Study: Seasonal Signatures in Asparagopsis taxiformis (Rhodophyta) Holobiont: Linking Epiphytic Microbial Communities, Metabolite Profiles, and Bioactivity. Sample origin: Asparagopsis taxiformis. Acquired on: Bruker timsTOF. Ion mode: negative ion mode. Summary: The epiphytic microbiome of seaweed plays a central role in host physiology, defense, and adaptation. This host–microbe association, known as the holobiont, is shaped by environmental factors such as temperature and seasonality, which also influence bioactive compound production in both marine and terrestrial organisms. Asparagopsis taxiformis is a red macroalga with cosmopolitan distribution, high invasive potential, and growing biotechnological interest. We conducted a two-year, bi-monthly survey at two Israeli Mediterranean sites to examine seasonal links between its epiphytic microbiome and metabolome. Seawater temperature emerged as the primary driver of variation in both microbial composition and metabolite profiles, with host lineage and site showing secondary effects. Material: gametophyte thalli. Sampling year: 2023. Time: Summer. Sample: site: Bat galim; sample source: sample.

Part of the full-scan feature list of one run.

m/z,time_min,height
140.978,0.16,1.1e3
309.824,0.18,1.4e3
262.908,0.27,1.6e3
350.870,0.28,1.2e3
500.816,0.34,1.3e3
224.816,0.51,2.4e3
242.833,0.54,3.0e3
115.077,0.54,2.9e3
208.829,0.54,2.2e3
539.000,0.57,1.9e3
278.899,0.60,3.2e3
456.996,0.60,3.2e3
284.991,0.60,3.0e3
414.986,0.60,1.9e3
178.986,0.60,1.8e3
344.674,0.63,3.2e3
340.677,0.63,3.0e3
158.998,0.63,2.8e3
532.982,0.63,1.4e3
318.967,0.65,2.9e3
200.838,0.65,2.9e3
316.951,0.65,2.3e3
188.972,0.65,1.8e3
345.000,0.65,1.7e3
398.656,0.65,1.0e3
157.036,0.68,3.1e3
131.003,0.68,1.8e3
290.972,0.68,1.5e3
392.661,0.70,2.4e3
170.944,0.77,2.2e3
212.896,0.79,1.6e3
309.824,0.81,1.7e3
718.315,0.81,1.3e3
214.894,0.82,2.1e3
439.648,0.84,2.9e3
337.741,0.86,2.2e3
435.654,0.88,1.2e3
448.641,0.94,1.7e3
382.818,1.06,1.5e3
346.739,1.24,1.6e3
